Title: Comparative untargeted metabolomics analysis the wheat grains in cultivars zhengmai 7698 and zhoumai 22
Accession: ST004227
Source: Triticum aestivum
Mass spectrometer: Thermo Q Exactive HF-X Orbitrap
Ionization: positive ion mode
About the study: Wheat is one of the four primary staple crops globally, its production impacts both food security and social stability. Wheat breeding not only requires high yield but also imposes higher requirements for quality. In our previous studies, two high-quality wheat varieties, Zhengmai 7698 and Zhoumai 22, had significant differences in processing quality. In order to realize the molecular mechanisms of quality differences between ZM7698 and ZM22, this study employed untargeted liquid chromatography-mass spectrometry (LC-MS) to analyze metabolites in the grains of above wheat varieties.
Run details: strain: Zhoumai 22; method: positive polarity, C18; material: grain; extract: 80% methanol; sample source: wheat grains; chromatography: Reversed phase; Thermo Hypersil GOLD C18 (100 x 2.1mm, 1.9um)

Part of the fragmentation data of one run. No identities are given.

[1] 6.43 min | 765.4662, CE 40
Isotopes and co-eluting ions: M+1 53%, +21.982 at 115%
mass, rel. int.
215.1752, 999
300.9790, 181
765.4697, 174
379.2938, 155
458.2304, 155
457.2323, 151
300.9425, 149
460.2538, 111
459.2497, 100
389.7415, 96
542.4687, 93
284.9814, 83

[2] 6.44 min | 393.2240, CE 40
mass, rel. int.
376.2594, 999
393.2232, 884
375.2618, 139
357.2540, 127
57.0715, 108
213.8262, 83
302.1866, 78
377.2631, 68
209.1287, 62
70.0667, 57
292.2030, 42

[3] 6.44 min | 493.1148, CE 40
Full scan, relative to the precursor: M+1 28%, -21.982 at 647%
mass, rel. int.
493.1144, 999
192.9785, 340
349.1408, 120
166.9629, 102
288.9216, 81
90.9772, 69
210.9895, 61
64.9780, 52
98.9755, 48
143.0016, 39
124.9523, 36
124.9912, 36
220.9356, 30
164.9838, 29
146.9730, 28
247.0253, 25
300.9486, 22
105.0699, 22

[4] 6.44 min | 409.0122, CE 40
mass, rel. int.
214.4490, 999
300.9521, 279

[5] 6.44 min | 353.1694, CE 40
mass, rel. int.
215.1974, 999

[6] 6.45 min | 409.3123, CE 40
mass, rel. int.
300.9580, 999
289.1049, 756

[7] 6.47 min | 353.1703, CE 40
mass, rel. int.
353.1722, 999
335.1567, 120
300.9559, 100
335.2190, 72

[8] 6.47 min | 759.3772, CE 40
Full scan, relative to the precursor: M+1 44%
mass, rel. int.
184.0734, 999
86.0969, 213
124.9999, 195
759.3798, 110
185.0766, 79
60.0815, 40

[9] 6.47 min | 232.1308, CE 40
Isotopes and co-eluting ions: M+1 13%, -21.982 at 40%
mass, rel. int.
232.1311, 999
205.0753, 29
75.0446, 28
84.9602, 25
119.0491, 20
204.0877, 19
176.0936, 15
105.0700, 14
56.9655, 14
223.0852, 10
127.8928, 9

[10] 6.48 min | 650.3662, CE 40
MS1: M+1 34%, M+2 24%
mass, rel. int.
300.9605, 999
409.1618, 515
401.4876, 284
607.3003, 284
91.0786, 260
114.9872, 241

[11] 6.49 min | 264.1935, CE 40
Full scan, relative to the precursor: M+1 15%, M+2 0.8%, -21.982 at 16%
mass, rel. int.
264.1933, 999
264.0569, 34
264.1270, 14
264.2596, 7

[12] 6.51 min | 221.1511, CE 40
mass, rel. int.
221.1520, 999
58.0658, 417
90.9770, 218
160.0751, 29
148.0754, 25
74.0606, 17

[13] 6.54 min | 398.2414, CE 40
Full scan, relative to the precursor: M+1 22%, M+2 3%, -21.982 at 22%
mass, rel. int.
398.2415, 999
215.9142, 10

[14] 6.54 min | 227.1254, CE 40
mass, rel. int.
90.9770, 999
227.1217, 282
158.9641, 195

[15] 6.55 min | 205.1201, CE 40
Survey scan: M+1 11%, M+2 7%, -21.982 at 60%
mass, rel. int.
58.0659, 999
188.0708, 105
146.0601, 94
90.9771, 51

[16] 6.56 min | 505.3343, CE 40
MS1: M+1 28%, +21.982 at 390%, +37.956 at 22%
mass, rel. int.
505.3364, 999
64.9781, 13
257.1073, 7
352.0205, 7
81.0702, 6
58.9611, 6
154.0790, 5
348.2804, 5

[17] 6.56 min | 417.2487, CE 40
mass, rel. int.
399.2600, 999
105.0704, 791
119.0854, 783
167.0711, 692
120.0894, 540
381.2610, 507
70.0659, 503
385.2383, 419
215.0715, 398
300.9473, 376
81.0705, 362
93.0704, 336
399.3196, 331
227.0710, 293

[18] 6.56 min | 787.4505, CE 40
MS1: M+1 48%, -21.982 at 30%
mass, rel. int.
214.2626, 999
409.1626, 783
214.2363, 468
184.0737, 401
300.9788, 213
124.9372, 196
300.9395, 192
462.2070, 142
178.9232, 97
117.1029, 97
408.4787, 96
343.1909, 92
124.9994, 86
181.0919, 86

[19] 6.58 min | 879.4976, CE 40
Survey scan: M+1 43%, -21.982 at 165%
mass, rel. int.
286.9905, 999
879.4962, 377
215.2716, 193
283.0182, 76
215.2455, 63
124.9380, 59
461.2060, 56
268.9802, 55
300.9526, 54
286.9539, 41

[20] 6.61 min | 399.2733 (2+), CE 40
mass, rel. int.
478.3286, 999
319.1937, 688
339.2194, 634
86.0969, 594
337.2050, 493
321.2089, 422
479.3304, 275
367.1791, 236
163.0153, 214
56.9656, 201
300.9724, 198
381.3070, 197
262.9236, 176
64.9775, 166
124.9989, 163
381.2504, 159
320.1951, 139
70.0653, 127

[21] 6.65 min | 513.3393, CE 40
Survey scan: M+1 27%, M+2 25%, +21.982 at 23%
mass, rel. int.
513.3416, 999
203.0527, 77
300.9713, 22
333.2754, 19
64.9782, 17
57.0388, 17
57.0358, 13
495.3062, 12
398.1207, 12
90.9769, 9
100.0919, 7

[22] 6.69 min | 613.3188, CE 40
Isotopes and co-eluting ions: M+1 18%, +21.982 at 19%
mass, rel. int.
613.3151, 999
289.0530, 372
245.0627, 107
300.9600, 106
365.2645, 64
347.2537, 64
569.3224, 58
203.0513, 43
591.5019, 35
595.2977, 35
164.1150, 34
285.9958, 33
289.0235, 32
548.8508, 29
156.9111, 28

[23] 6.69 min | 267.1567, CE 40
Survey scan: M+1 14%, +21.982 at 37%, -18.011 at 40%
mass, rel. int.
267.1560, 999
239.0594, 627
257.0697, 271
56.9656, 135
215.7748, 121
221.0483, 89
136.0620, 59
253.0749, 54
147.9830, 48
121.0648, 35
240.0614, 34
165.9936, 34
93.0700, 29
84.9598, 26

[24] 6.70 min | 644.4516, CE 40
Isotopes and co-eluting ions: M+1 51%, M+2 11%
mass, rel. int.
230.2479, 999
300.9716, 64
231.2518, 56
57.0706, 43
212.2378, 42

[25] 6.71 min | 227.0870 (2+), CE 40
mass, rel. int.
90.9770, 999
135.0804, 284
107.0858, 180
158.9641, 168
199.0752, 121
128.0621, 112
160.0463, 110
169.0515, 106
171.0802, 98
56.9655, 94
98.9757, 81
143.0855, 74
181.0647, 56
184.0521, 55
199.0397, 55
110.9757, 45
153.0698, 41

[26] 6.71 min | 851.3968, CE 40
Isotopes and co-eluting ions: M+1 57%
mass, rel. int.
437.1934, 999
300.9603, 421
220.1000, 268
220.1223, 246
709.9193, 146
301.0238, 137
783.5419, 128
220.1478, 120
220.1734, 107
146.1440, 102

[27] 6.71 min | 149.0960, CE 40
mass, rel. int.
84.9603, 999
149.0960, 122
145.8995, 77
75.9585, 71
100.9144, 69
88.9228, 68

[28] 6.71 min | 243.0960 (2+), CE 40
mass, rel. int.
135.0804, 999
169.0516, 746
160.0463, 610
107.0858, 609
227.0830, 432
98.9757, 302
56.9655, 255
110.9756, 202
236.0884, 159
147.0386, 148
119.0857, 123
227.5847, 117
158.9964, 115
128.9860, 112
169.5533, 109
176.0596, 107
173.0122, 102
140.9859, 99

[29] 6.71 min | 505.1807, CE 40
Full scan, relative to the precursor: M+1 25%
mass, rel. int.
437.1936, 999

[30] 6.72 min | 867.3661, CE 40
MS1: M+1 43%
mass, rel. int.
300.9767, 999
453.1669, 349
709.9123, 285
807.5595, 205
467.9674, 176
143.0022, 158
383.1747, 158

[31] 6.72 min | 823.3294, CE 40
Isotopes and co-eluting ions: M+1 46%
mass, rel. int.
437.1937, 999
300.9533, 307
593.3184, 92
170.1965, 86
348.2027, 69
68.8845, 68
90.0571, 63

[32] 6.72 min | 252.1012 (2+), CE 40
mass, rel. int.
214.2767, 999
135.0805, 967
227.0834, 487
107.0860, 387
214.3027, 323
300.9658, 320
236.0881, 303
160.0468, 281
169.0519, 249
119.0855, 191
62.4113, 156
98.9762, 153
90.9770, 145
56.9655, 125
184.8892, 120
235.1701, 118
84.9604, 116
227.5859, 114

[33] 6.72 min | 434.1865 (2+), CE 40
mass, rel. int.
300.1116, 999
119.0856, 856
367.1481, 421
166.0387, 368
233.0750, 355
300.6131, 272
144.0254, 185
367.6498, 167
98.9757, 107
185.0121, 101
135.0803, 94
120.0891, 90
143.0014, 84
124.9911, 81
203.0227, 65
169.0515, 62
233.5764, 56
122.0126, 54

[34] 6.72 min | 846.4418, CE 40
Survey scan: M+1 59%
mass, rel. int.
213.8917, 999
300.9489, 213
119.0854, 129
213.8706, 96
407.8088, 66
104.9537, 59
211.9180, 57

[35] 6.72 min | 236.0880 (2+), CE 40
mass, rel. int.
135.0807, 999
223.0637, 847
107.0858, 639
86.0968, 500
221.1297, 406
73.0473, 353
217.5812, 349
87.1001, 272
163.0394, 264
56.9654, 262
90.9769, 206
221.6227, 204
221.6013, 195
98.9756, 182
217.6186, 167
136.0834, 151
300.9808, 139
73.0851, 129

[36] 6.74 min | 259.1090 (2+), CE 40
mass, rel. int.
135.0805, 999
227.0829, 965
236.0883, 784
169.0516, 700
160.0464, 573
107.0859, 542
227.5847, 256
98.9758, 252
56.9656, 243
245.0937, 226
110.9756, 178
236.5898, 168
119.0857, 153
147.0385, 139
243.0962, 136
176.0597, 111
169.5535, 110
173.0123, 108

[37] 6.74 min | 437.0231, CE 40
mass, rel. int.
215.2580, 999
303.1214, 578
300.9699, 317

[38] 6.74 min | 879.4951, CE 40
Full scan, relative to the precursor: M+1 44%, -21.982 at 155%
mass, rel. int.
286.9905, 999
879.4967, 392
283.0195, 92
268.9808, 66
300.9510, 61
461.2061, 59
124.9380, 58

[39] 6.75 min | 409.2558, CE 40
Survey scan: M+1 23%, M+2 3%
mass, rel. int.
409.2559, 999
245.0813, 140
309.0735, 91
175.0392, 81
227.0704, 76
217.0860, 15
246.0834, 11
199.0758, 10
310.0764, 8
300.9539, 8
171.0810, 7
215.0717, 6
228.0738, 6

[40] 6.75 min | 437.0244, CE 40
mass, rel. int.
214.5534, 999
303.1221, 392

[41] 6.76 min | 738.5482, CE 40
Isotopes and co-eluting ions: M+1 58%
mass, rel. int.
738.5488, 999
484.3264, 30
82.0632, 23
82.0575, 22
300.9498, 20
184.0742, 13
503.8817, 12
260.0501, 11
332.3999, 11
190.0485, 10
61.0590, 8

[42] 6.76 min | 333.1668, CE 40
mass, rel. int.
333.1692, 999
315.1932, 720

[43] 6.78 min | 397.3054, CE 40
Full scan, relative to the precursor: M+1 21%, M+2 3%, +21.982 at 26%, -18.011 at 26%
mass, rel. int.
397.3047, 999
379.2954, 415
119.0858, 339
70.0658, 301
361.2853, 134
87.0922, 110
332.2589, 82
69.0706, 78
151.0756, 66
163.0755, 64
214.9218, 61
88.0762, 54
380.2996, 44
135.0806, 42
83.0862, 31
362.2679, 31
55.0550, 27
275.2016, 24

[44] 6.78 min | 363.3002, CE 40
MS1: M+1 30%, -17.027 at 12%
mass, rel. int.
363.2979, 999
72.0814, 280
346.2737, 258
69.0705, 175
292.2271, 149
163.0753, 119
151.0752, 116
90.9770, 115
135.0806, 94
275.2006, 79
331.1541, 75
349.1692, 63
158.9641, 62
83.0860, 59
55.0550, 57
149.0961, 45
123.0806, 44
226.9516, 44

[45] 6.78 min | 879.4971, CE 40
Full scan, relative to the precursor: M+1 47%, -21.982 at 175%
mass, rel. int.
286.9904, 999
879.4975, 370
283.0198, 98
216.0392, 69
216.0656, 61
268.9803, 60
124.9378, 51
461.2022, 45
304.9998, 41

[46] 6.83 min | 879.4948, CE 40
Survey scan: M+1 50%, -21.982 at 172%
mass, rel. int.
286.9902, 999
879.4973, 419
283.0189, 80
124.9376, 70
268.9793, 61
300.9624, 46
304.9985, 44
461.2034, 44

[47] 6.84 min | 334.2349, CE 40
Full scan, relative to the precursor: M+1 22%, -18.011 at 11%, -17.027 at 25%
mass, rel. int.
305.1158, 999
306.1243, 485
304.1117, 245
290.1047, 218
278.1088, 198
317.1160, 198
289.1017, 143
318.1242, 138
307.1290, 130
230.0962, 124
317.2099, 110
319.1252, 96
194.1154, 93
291.1044, 86
277.0986, 80
292.1083, 80
332.1245, 78
279.1115, 77

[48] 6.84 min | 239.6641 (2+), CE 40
mass, rel. int.
217.6331, 999
239.6643, 795
218.1349, 295
203.6175, 282
225.1449, 165
231.6488, 128
204.1191, 81
165.1043, 75
225.6471, 72
406.2274, 71
232.1505, 58

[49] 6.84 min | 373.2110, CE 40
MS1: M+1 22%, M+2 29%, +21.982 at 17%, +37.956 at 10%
mass, rel. int.
337.2350, 999
214.1611, 61
338.2336, 60

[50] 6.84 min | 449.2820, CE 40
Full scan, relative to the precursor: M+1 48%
mass, rel. int.
449.2826, 999
390.1962, 213
405.2194, 196
434.2588, 172
214.0318, 54
406.2249, 45
361.1576, 38
421.2600, 34
391.2032, 29
404.2127, 27
377.1971, 25
153.0404, 23
435.2624, 22
300.9552, 18
419.2367, 16
214.0572, 13
376.1847, 13
417.2599, 13

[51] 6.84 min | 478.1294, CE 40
mass, rel. int.
434.2588, 999
405.2197, 224
285.1386, 153
390.1959, 140
329.2012, 131
449.2816, 124
448.2752, 91
420.2543, 64
216.1387, 57

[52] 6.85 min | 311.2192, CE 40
mass, rel. int.
84.9603, 999
311.2165, 611
297.0648, 567
241.0389, 183
215.8733, 85
102.9708, 84
149.0601, 79
259.0489, 70
56.9656, 59
298.0687, 57
279.0541, 57
121.0290, 55
279.2089, 42

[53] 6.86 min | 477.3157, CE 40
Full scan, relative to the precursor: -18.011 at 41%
mass, rel. int.
434.2582, 999
405.2201, 220
285.1383, 193
329.2010, 164
449.2823, 132
390.1963, 131
448.2745, 93
420.2547, 64
301.1702, 41

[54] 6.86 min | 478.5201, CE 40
mass, rel. int.
434.2588, 999
405.2199, 209
285.1385, 170
390.1960, 157
449.2821, 138
329.2010, 135
435.2620, 112
448.2738, 97
420.2535, 68
406.2276, 44
301.1701, 42

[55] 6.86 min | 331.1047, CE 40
mass, rel. int.
124.9376, 999
303.1047, 527
304.1116, 515
213.7878, 357
302.0968, 201
329.1064, 108
276.0933, 92
64.9781, 91
316.1034, 78
305.1175, 66
315.1042, 57
262.9241, 57
289.0992, 50
300.9832, 49
277.1031, 46
194.9358, 45
314.0990, 40

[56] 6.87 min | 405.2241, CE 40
mass, rel. int.
405.2210, 999
390.1959, 402
361.1572, 162
105.0702, 131
333.1383, 122
360.1499, 93
257.1074, 76
391.1996, 62
362.1634, 37
376.1887, 33
304.1129, 24
377.1996, 22
64.9781, 21
334.1429, 20

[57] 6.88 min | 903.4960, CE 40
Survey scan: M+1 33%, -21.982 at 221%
mass, rel. int.
286.9903, 999
903.4985, 432
461.2031, 75
124.9375, 70
300.9487, 69

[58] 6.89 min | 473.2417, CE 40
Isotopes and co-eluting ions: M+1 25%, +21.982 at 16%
mass, rel. int.
353.1999, 999
241.1111, 935
371.2106, 563
427.2368, 432
259.1218, 360
223.1013, 189
56.9655, 112
335.1885, 109
354.2030, 71
385.2268, 63
205.0751, 60
242.1145, 57
187.0632, 56
64.9782, 54
216.9341, 54
255.1255, 53
200.9533, 44

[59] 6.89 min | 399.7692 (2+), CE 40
mass, rel. int.
339.2206, 999
478.3287, 906
321.2105, 633
86.0970, 581
479.3341, 346
56.9656, 270
163.0156, 220
125.0002, 198
313.2047, 178
319.1948, 175
340.2240, 174
337.2068, 147
338.2079, 124
320.1975, 121
322.2137, 119
214.6417, 117
214.6028, 107
353.1996, 105

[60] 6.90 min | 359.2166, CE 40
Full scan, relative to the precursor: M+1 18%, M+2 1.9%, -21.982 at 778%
mass, rel. int.
359.2165, 999
215.1999, 12
215.2265, 7
300.9657, 6

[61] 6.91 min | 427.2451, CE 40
mass, rel. int.
359.2168, 999
353.2001, 259
241.1114, 225
371.2106, 125
360.2198, 103
259.1216, 83
56.9657, 53
223.1016, 49

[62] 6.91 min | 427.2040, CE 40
mass, rel. int.
359.2169, 999
353.2006, 220
241.1113, 212
371.2110, 119
360.2204, 85
259.1219, 79
56.9654, 44

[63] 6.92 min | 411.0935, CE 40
mass, rel. int.
109.0649, 999
97.0649, 882

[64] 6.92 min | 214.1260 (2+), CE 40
mass, rel. int.
149.0122, 999
131.0016, 704
214.1236, 573
140.0591, 496
131.0544, 489
300.9616, 357
261.1021, 324
141.0008, 296
81.0704, 251
56.9655, 248
67.0548, 247
55.0549, 206
158.0273, 189
112.9910, 184
69.0705, 184
83.0861, 180
84.9602, 178
57.0706, 162

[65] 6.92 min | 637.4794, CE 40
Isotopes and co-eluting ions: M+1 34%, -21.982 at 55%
mass, rel. int.
637.4816, 999
300.9739, 75
300.9167, 27
127.8863, 26
393.0032, 24
94.0387, 24
70.8937, 20

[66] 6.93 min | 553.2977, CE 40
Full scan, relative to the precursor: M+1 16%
mass, rel. int.
553.2960, 999
214.8162, 105
214.8426, 32
300.9748, 30
331.0976, 22
483.2163, 18
177.0535, 17
90.9768, 17
184.0738, 15
493.3279, 15
359.2172, 14
391.2437, 12
64.9778, 12
185.0416, 11
275.0708, 11
51.9560, 10
491.2246, 10
62.9828, 9

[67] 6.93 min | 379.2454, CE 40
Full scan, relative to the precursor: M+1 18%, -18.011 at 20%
mass, rel. int.
379.2447, 999
361.2843, 20
251.1265, 17
361.2350, 16
217.1941, 12
217.1683, 11
72.0813, 11
365.1638, 9
347.1529, 7
70.0656, 6
91.0542, 6
255.1729, 5
214.8416, 5
303.1924, 5
56.9655, 5

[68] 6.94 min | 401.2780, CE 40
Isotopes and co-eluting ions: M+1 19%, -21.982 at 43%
mass, rel. int.
401.2775, 999
300.9772, 15
369.1968, 13
339.2210, 13
86.0972, 12
340.2243, 12
79.0549, 11
56.9657, 10
193.0962, 9
64.9782, 9
125.0004, 8
105.0704, 8
383.2171, 8
333.2055, 7
285.1866, 7
330.1170, 7
70.0659, 7
121.1017, 7

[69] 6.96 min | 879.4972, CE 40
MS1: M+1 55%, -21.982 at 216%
mass, rel. int.
286.9904, 999
879.4968, 435
283.0195, 80
268.9792, 65
305.0017, 61
124.9376, 60
217.0376, 56
217.0642, 47
461.2077, 46

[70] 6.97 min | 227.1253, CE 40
mass, rel. int.
90.9770, 999
227.1215, 213
158.9642, 187

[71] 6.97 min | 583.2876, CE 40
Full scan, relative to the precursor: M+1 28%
mass, rel. int.
583.2809, 999
215.2502, 165
300.9636, 44
64.9778, 41
491.2427, 23
198.9739, 17
63.9064, 16
81.0568, 15
375.8608, 14
540.4963, 13

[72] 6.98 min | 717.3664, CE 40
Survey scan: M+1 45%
mass, rel. int.
717.3587, 999
215.0539, 300
555.3120, 247
300.9587, 73
420.7724, 28
696.1911, 27
137.8185, 26
328.3538, 24
82.0010, 23
452.0616, 23
215.0302, 21

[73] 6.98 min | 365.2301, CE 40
mass, rel. int.
333.1667, 999
351.1849, 968
203.0525, 462
347.2579, 377
333.2092, 351
215.0448, 329
194.1524, 242
211.0958, 209
81.0706, 165
215.0118, 159
185.0436, 144
300.9640, 138
90.9771, 137

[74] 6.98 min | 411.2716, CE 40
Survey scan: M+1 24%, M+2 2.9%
mass, rel. int.
411.2714, 999
109.0651, 26
97.0651, 24
300.9835, 9
300.9406, 7
